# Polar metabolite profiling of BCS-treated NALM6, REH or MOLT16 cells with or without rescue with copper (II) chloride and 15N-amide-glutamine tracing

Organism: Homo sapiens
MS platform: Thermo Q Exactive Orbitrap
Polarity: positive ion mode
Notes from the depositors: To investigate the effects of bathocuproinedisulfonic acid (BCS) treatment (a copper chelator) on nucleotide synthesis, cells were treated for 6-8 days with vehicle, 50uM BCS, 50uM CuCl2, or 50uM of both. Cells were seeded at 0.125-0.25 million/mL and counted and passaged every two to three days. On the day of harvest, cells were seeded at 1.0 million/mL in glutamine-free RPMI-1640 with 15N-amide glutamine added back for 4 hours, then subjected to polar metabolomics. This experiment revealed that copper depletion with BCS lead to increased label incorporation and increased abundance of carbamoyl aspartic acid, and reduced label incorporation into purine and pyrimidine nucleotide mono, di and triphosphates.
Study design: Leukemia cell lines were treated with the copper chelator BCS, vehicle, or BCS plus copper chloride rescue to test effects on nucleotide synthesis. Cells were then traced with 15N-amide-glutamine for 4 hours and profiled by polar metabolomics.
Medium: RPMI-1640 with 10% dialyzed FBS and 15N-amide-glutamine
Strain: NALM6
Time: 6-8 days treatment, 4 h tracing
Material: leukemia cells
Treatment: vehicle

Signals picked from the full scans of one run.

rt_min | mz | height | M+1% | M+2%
0.12 | 146.980 | 9.1e4 | - | -
0.38 | 193.109 | 7.0e4 | - | -
0.40 | 150.103 | 7.5e4 | - | -
0.48 | 126.103 | 3.7e5 | - | -
0.48 | 87.092 | 3.0e5 | - | -
0.48 | 167.129 | 7.3e4 | - | -
0.59 | 98.071 | 5.5e5 | - | -
0.59 | 103.087 | 3.1e5 | - | -
0.59 | 87.092 | 2.9e5 | - | -
0.59 | 128.118 | 2.1e5 | - | -
0.59 | 111.092 | 1.7e5 | - | -
0.61 | 238.199 | 6.2e4 | - | -
0.71 | 87.092 | 2.0e5 | - | -
0.82 | 237.196 | 3.9e5 | - | -
0.84 | 103.087 | 3.7e5 | - | -
0.87 | 98.071 | 5.7e5 | - | -
0.87 | 126.103 | 3.2e5 | - | -
0.87 | 112.087 | 3.2e5 | - | -
0.87 | 87.092 | 2.1e5 | - | -
0.87 | 153.114 | 2.1e5 | - | -
0.87 | 111.092 | 1.6e5 | - | -
0.87 | 142.098 | 9.1e4 | - | -
1.21 | 126.103 | 5.8e5 | - | -
1.21 | 112.087 | 4.5e5 | - | -
1.21 | 103.087 | 4.2e5 | - | -
1.21 | 128.118 | 3.6e5 | - | -
1.21 | 153.114 | 3.3e5 | - | -
1.21 | 87.092 | 3.1e5 | - | -
1.21 | 111.092 | 2.5e5 | - | -
1.21 | 110.071 | 2.3e5 | - | -
1.21 | 138.103 | 1.9e5 | - | -
1.21 | 165.114 | 1.4e5 | - | -
1.21 | 142.098 | 1.1e5 | - | -
1.21 | 130.098 | 9.9e4 | - | -
1.21 | 99.092 | 9.7e4 | - | -
1.21 | 119.082 | 9.1e4 | - | -
1.21 | 167.129 | 8.8e4 | - | -
1.41 | 182.191 | 3.6e5 | - | -
1.54 | 140.082 | 6.2e5 | - | -
1.54 | 101.071 | 6.2e5 | - | -
